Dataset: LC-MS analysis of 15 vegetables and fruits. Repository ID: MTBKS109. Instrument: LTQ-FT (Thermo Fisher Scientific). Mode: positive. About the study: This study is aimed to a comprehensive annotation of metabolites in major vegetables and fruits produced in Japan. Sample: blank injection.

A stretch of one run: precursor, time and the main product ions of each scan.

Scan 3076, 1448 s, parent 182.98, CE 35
Mass = 141.81 165.01
INTENSITY = 100 4

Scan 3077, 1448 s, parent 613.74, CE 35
Mass = 176.78 305.40 306.29 307.59 309.40 314.97 349.48 355.02 387.55 396.45 397.16 415.37 455.06 567.92 570.65 572.42 584.94 613.42
INTENSITY = 14 22 17 100 38 22 14 20 11 29 12 41 34 27 41 35 13 19

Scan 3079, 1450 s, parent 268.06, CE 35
Mass = 123.02 169.01 182.04 183.99 195.82 211.00 212.01 225.27 226.90 231.22 236.02 239.16 242.22 244.81 249.32 249.96 251.93 267.70
INTENSITY = 8 8 8 7 13 10 100 11 51 8 8 8 10 10 13 90 8 28

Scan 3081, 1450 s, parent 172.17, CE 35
Mass = 88.93 115.91 125.95 130.30 130.92 153.97 155.05
INTENSITY = 4 4 6 5 100 25 3

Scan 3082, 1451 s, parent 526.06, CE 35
Mass = 177.17 195.18 220.77 233.08 261.23 265.14 315.88 323.02 327.09 375.19 385.10 462.93 467.08 481.37 507.28 508.21 508.95 509.69
INTENSITY = 38 19 29 19 32 18 16 36 100 33 29 17 36 92 24 64 49 18

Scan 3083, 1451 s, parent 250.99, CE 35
Mass = 117.01 123.15 134.69 144.98 174.99 180.99 190.89 195.02 197.31 204.98 208.39 209.17 210.00 223.01 227.73 232.94 234.95 250.90
INTENSITY = 6 3 5 5 26 5 9 23 4 7 5 19 63 4 10 100 16 10

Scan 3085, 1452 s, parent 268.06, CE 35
Mass = 96.75 122.88 136.06 137.08 141.82 210.04 211.03 212.02 223.83 226.91 235.99 240.13 249.90 252.17 253.09 256.31 257.80 267.94
INTENSITY = 8 7 12 9 6 10 9 94 15 97 8 8 100 9 8 8 6 16

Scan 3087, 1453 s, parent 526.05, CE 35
Mass = 216.80 265.23 283.08 297.23 303.19 315.35 341.34 383.89 385.25 395.00 437.33 461.84 479.66 481.62 483.64 484.59 508.05 509.00
INTENSITY = 32 67 31 27 32 21 59 48 64 20 65 53 31 26 20 23 22 100

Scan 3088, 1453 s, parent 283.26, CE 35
Mass = 88.75 123.00 133.01 135.08 163.10 176.96 195.06 213.21 221.04 236.97 239.11 241.08 247.23 255.34 265.15 266.07 267.01 267.93
INTENSITY = 9 8 15 9 7 17 10 9 7 7 9 35 30 7 100 8 17 10

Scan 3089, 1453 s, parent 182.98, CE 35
Mass = 141.86 164.91
INTENSITY = 100 3

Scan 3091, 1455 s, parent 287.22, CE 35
Mass = 125.01 149.02 163.11 165.09 177.01 199.06 213.10 217.15 224.94 231.01 241.11 243.73 244.96 258.91 269.13 270.28 271.00 273.04
INTENSITY = 18 28 11 18 12 25 15 11 20 26 11 15 15 25 100 20 39 16

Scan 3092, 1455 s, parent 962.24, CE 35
Mass = 695.09 943.57 962.36
INTENSITY = 22 100 49

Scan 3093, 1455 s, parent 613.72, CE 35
Mass = 214.32 264.93 281.19 306.55 307.42 316.92 331.36 349.13 355.03 371.18 396.89 419.31 509.42 523.84 567.62 568.40 596.20 604.20
INTENSITY = 19 10 21 38 100 15 15 10 13 21 24 12 13 11 21 46 35 15

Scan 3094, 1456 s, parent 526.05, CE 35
Mass = 176.20 221.05 242.62 256.45 265.06 283.15 292.84 308.87 311.22 323.08 327.41 366.97 397.45 399.11 484.72 489.98 507.86 509.43
INTENSITY = 34 23 34 35 58 54 25 30 22 25 41 47 28 25 54 100 47 73

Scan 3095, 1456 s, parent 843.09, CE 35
Mass = 292.20 318.02 355.43 686.49 743.02 824.01 824.93
INTENSITY = 27 16 24 100 30 20 59

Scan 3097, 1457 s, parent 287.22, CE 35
Mass = 106.90 120.99 123.11 163.01 174.87 189.24 190.96 199.01 205.28 227.27 231.18 243.14 245.28 246.03 251.01 259.20 269.24 270.99
INTENSITY = 10 12 12 13 11 8 10 31 13 18 8 13 16 13 11 12 100 44

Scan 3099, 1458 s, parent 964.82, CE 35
Mass = 353.34 880.66 908.62 946.31
INTENSITY = 13 38 22 100

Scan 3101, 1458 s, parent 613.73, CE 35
Mass = 210.78 237.05 305.51 307.23 308.25 349.81 352.94 366.99 397.36 524.92 567.13 568.36 575.90 581.31 589.83 595.15 596.16 599.55
INTENSITY = 21 13 100 79 33 36 36 39 21 13 18 44 28 27 25 56 16 10

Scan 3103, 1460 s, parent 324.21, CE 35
Mass = 212.06 268.11
INTENSITY = 3 100

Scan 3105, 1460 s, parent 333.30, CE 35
Mass = 96.87 98.88 116.81 134.94 138.94 140.89 174.93 193.03 198.67 227.00 237.45 256.95 270.88 287.15 291.88 305.12 308.68 314.88
INTENSITY = 12 17 50 14 13 22 11 100 27 14 10 37 10 13 19 24 10 71

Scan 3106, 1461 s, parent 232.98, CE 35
Mass = 176.76 191.83 209.80 217.91
INTENSITY = 4 100 13 12

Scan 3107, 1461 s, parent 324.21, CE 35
Mass = 213.04 268.11 269.11 307.02
INTENSITY = 3 31 100 4

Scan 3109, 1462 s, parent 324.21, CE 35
Mass = 212.08 268.11
INTENSITY = 3 100

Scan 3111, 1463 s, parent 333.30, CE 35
Mass = 116.91 124.17 138.90 140.86 177.06 193.00 198.76 256.91 259.05 271.00 287.22 290.84 291.86 297.06 302.82 305.43 314.84 333.24
INTENSITY = 74 9 17 26 9 100 20 40 8 12 20 13 31 11 8 31 64 9

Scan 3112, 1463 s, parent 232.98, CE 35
Mass = 176.84 191.75 209.82 215.06 217.96
INTENSITY = 3 100 12 3 12

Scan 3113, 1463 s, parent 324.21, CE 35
Mass = 268.09 269.12 307.15
INTENSITY = 26 100 3

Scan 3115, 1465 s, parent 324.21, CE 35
Mass = 212.00 268.11
INTENSITY = 4 100

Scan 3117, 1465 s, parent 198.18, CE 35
Mass = 68.91 78.83 80.91 82.93 92.96 94.83 96.89 99.85 104.80 106.98 110.98 113.99 120.94 125.01 127.99 135.02 162.96 180.07
INTENSITY = 51 19 55 90 47 55 100 30 18 60 34 30 54 25 35 19 19 26

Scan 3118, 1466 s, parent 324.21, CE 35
Mass = 268.13 269.13 307.10
INTENSITY = 24 100 3

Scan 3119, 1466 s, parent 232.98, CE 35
Mass = 191.79 209.78 217.87
INTENSITY = 100 11 11

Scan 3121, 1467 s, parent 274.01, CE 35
Mass = 94.78 134.98 148.88 161.12 163.04 175.02 177.11 189.14 191.13 200.41 203.17 214.99 217.08 218.27 228.30 232.88 255.28 256.08
INTENSITY = 22 16 29 47 24 26 35 19 40 24 62 16 60 18 21 40 51 100

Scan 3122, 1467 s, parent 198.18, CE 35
Mass = 68.87 71.81 78.92 80.85 82.92 92.91 94.98 96.99 99.86 106.88 110.99 113.87 121.02 124.89 128.12 134.97 156.08 180.10
INTENSITY = 71 20 22 60 100 42 41 88 29 58 30 46 57 26 26 18 25 24

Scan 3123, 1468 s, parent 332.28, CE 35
Mass = 126.95 164.99 195.10 257.81 273.05 275.61 286.02 290.80 291.76 300.03 302.39 303.80 304.89 313.77 314.55 315.98 317.97 332.64
INTENSITY = 11 15 7 6 8 8 9 32 8 13 7 7 9 100 22 8 6 12

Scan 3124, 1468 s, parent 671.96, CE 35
Mass = 262.92 264.55 284.16 304.31 308.94 371.22 387.31 396.80 454.21 455.43 465.84 473.19 513.16 601.60 628.57 630.70 636.66 643.43
INTENSITY = 32 52 29 31 39 34 100 19 21 35 54 26 59 28 33 90 41 47

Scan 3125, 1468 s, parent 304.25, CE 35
Mass = 178.10 202.99 218.76 227.63 234.87 246.08 257.96 258.96 262.89 263.94 276.09 277.17 280.26 283.44 286.04 286.93 288.77 292.44
INTENSITY = 7 4 18 5 5 6 6 4 100 9 8 4 22 10 63 75 8 5

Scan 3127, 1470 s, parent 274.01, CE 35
Mass = 107.03 122.97 132.97 135.04 149.06 161.08 163.10 177.05 203.02 211.17 216.97 228.46 231.32 232.98 244.12 255.34 255.98 259.08
INTENSITY = 14 23 18 18 46 33 45 67 45 17 18 20 25 84 16 24 100 16

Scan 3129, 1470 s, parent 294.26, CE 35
Mass = 249.03 252.90 253.88 276.06
INTENSITY = 100 8 4 7

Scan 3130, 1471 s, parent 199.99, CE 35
Mass = 82.86 157.17 158.80 176.83 181.92
INTENSITY = 4 3 100 4 9

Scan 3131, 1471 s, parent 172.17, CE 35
Mass = 89.00 89.93 130.76 153.96
INTENSITY = 8 4 100 23

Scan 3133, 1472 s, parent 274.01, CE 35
Mass = 108.94 118.90 122.95 146.99 148.93 163.01 173.21 189.18 191.08 203.16 216.07 217.09 230.15 232.92 239.21 246.21 255.69 256.86
INTENSITY = 15 16 15 17 25 40 15 35 26 16 16 19 18 73 17 20 100 25

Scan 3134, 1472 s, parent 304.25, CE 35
Mass = 169.72 187.14 198.98 227.78 234.56 242.35 245.98 258.43 259.07 262.82 263.81 267.92 277.06 280.77 283.78 285.88 286.87 303.86
INTENSITY = 10 6 6 13 7 6 8 7 16 100 17 6 6 24 9 50 95 7

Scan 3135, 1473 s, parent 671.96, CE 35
Mass = 228.82 265.34 283.26 321.30 353.30 392.27 397.27 403.15 455.11 473.59 513.57 515.18 567.58 574.45 633.84 635.80 653.48 654.94
INTENSITY = 18 26 33 22 15 33 20 20 30 67 19 43 15 23 20 23 41 100

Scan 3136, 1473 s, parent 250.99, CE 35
Mass = 98.86 108.83 116.86 145.14 148.98 165.11 173.08 174.99 194.98 205.00 206.86 209.15 209.98 219.00 227.93 232.95 234.95 236.04
INTENSITY = 4 3 10 3 6 3 3 8 7 7 5 18 35 8 13 100 14 4

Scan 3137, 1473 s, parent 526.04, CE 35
Mass = 177.09 221.22 240.98 244.29 257.09 283.21 302.12 306.65 309.05 327.20 339.24 367.22 385.52 451.07 484.64 507.92 509.49 511.20
INTENSITY = 35 69 29 46 18 85 52 26 47 88 18 53 100 21 62 44 45 20

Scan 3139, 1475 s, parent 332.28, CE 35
Mass = 157.85 178.15 180.04 191.23 196.16 234.44 254.26 255.61 268.64 275.27 288.12 290.90 292.10 295.64 311.08 313.86 314.83 316.84
INTENSITY = 4 4 4 5 7 4 5 4 7 4 5 22 7 6 4 100 10 31

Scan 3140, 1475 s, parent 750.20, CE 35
Mass = 281.09 490.79 703.88 731.26
INTENSITY = 100 27 19 15

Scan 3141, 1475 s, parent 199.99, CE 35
Mass = 96.98 158.82 181.92
INTENSITY = 6 100 7

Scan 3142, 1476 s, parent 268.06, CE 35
Mass = 123.23 129.67 136.01 156.01 196.21 197.14 204.05 211.01 211.95 221.64 226.33 226.93 235.91 245.05 249.99 251.21 252.68 267.94
INTENSITY = 7 8 9 9 8 7 7 14 76 11 24 55 23 7 100 8 13 7

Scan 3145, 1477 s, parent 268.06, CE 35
Mass = 131.69 135.88 169.13 212.04 223.96 225.05 226.90 230.40 235.98 240.11 244.62 247.60 249.47 250.08 252.26 253.12 259.18 267.94
INTENSITY = 10 14 11 86 8 19 100 12 14 32 14 13 26 97 13 15 18 13

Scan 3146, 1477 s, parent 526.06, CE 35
Mass = 177.05 221.12 258.98 265.13 281.27 308.96 311.04 322.86 327.17 328.23 341.12 385.60 413.80 419.64 465.30 485.43 507.64 509.20
INTENSITY = 22 37 10 15 14 26 10 15 25 12 14 19 6 7 9 21 16 100

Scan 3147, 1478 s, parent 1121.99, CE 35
Mass = 645.88 678.41 778.14 778.84 857.93 869.74 878.11 889.92 971.47 990.00 991.09 1008.16 1011.07 1122.00
INTENSITY = 3 8 20 3 8 4 38 34 4 100 15 4 6 73

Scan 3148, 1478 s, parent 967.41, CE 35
Mass = 538.11 698.72 852.46 967.46
INTENSITY = 32 13 100 23

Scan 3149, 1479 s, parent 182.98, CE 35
Mass = 141.73
INTENSITY = 100

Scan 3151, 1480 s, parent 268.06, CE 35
Mass = 96.96 112.99 119.92 135.89 141.25 179.11 182.07 212.07 225.03 226.84 236.09 240.05 244.92 249.17 250.09 252.18 259.27 268.03
INTENSITY = 9 8 6 10 16 7 9 94 14 54 21 25 9 21 100 15 8 11

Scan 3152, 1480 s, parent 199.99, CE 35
Mass = 158.81 176.67 181.87
INTENSITY = 100 3 9

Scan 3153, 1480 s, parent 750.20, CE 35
Mass = 507.07 609.48 628.64 706.50
INTENSITY = 55 43 100 71

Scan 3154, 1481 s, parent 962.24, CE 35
Mass = 916.97 944.32
INTENSITY = 54 100

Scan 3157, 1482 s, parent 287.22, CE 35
Mass = 109.09 122.83 125.04 149.18 163.13 198.98 213.13 222.86 225.09 226.98 245.06 247.02 259.19 269.17 270.77 271.92 273.16 278.77
INTENSITY = 7 7 6 9 10 25 8 7 12 7 18 10 13 100 40 9 9 8

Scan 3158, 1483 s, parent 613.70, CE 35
Mass = 214.91 306.33 307.46 308.41 335.16 349.53 396.97 414.98 455.35 465.95 472.74 475.35 484.26 488.73 533.18 567.49 569.58 595.70
INTENSITY = 27 63 79 38 23 23 37 20 92 22 32 14 73 33 100 22 38 97

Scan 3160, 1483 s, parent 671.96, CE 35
Mass = 221.48 244.97 315.96 385.40 435.25 455.16 503.27 513.40 568.24 612.68 633.42 635.79 653.60
INTENSITY = 27 30 15 25 58 100 62 51 24 71 23 59 39

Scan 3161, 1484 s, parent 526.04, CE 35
Mass = 177.22 196.04 199.16 283.28 296.31 301.81 306.82 327.37 341.19 367.00 378.23 385.00 480.38 485.04 498.74 502.77 508.28 509.45
INTENSITY = 22 14 20 13 24 19 27 18 30 35 13 27 100 16 18 51 30 12

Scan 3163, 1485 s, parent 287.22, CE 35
Mass = 109.09 147.03 148.90 163.02 199.02 215.20 222.86 224.85 227.13 231.16 241.08 243.02 245.19 245.80 259.23 269.07 270.98 272.01
INTENSITY = 9 10 15 15 23 8 13 15 8 15 7 8 18 10 19 100 33 7

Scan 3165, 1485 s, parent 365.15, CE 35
Mass = 121.16 215.27 232.86 250.91 273.08 283.02 291.09 307.07 318.27 319.15 320.05 321.77 323.75 335.98 346.21 347.08 348.96 362.72
INTENSITY = 10 11 16 10 14 14 43 18 13 100 62 16 17 11 34 51 14 18

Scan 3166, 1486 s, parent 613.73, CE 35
Mass = 174.75 234.91 267.29 305.26 306.14 307.30 308.93 359.08 397.30 455.20 473.24 484.10 495.58 496.73 551.35 568.24 595.04 595.89
INTENSITY = 11 8 12 30 12 100 39 8 15 42 10 17 18 8 15 24 11 8

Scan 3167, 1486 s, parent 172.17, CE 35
Mass = 115.85 130.78 154.03 154.93
INTENSITY = 4 100 26 6

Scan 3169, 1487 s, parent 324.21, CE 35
Mass = 212.12 268.12
INTENSITY = 3 100

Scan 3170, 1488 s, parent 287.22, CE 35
Mass = 100.85 135.07 148.90 162.96 173.23 175.09 177.14 190.97 199.09 222.92 224.92 231.09 245.01 245.91 246.80 259.14 269.15 270.98
INTENSITY = 10 17 14 14 13 10 22 10 21 15 29 19 16 20 11 16 100 57

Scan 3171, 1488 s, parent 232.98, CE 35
Mass = 191.73 209.80 217.95
INTENSITY = 100 15 13

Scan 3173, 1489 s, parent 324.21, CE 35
Mass = 268.11 269.13 307.06
INTENSITY = 37 100 4

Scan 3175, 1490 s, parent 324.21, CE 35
Mass = 212.04 268.11
INTENSITY = 4 100

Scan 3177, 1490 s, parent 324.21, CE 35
Mass = 213.11 268.19 269.14 283.73 307.01
INTENSITY = 4 40 100 6 6

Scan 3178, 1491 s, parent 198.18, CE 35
Mass = 66.80 68.84 71.90 80.88 82.81 85.88 92.91 94.92 96.84 99.91 106.97 111.05 113.97 120.99 128.05 135.10 156.14 180.05
INTENSITY = 18 37 18 51 100 19 42 40 88 27 41 33 32 50 27 16 24 30

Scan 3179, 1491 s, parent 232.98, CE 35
Mass = 191.76 209.86 215.13 217.87
INTENSITY = 100 12 3 12

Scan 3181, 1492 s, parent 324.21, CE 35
Mass = 212.02 268.12
INTENSITY = 4 100
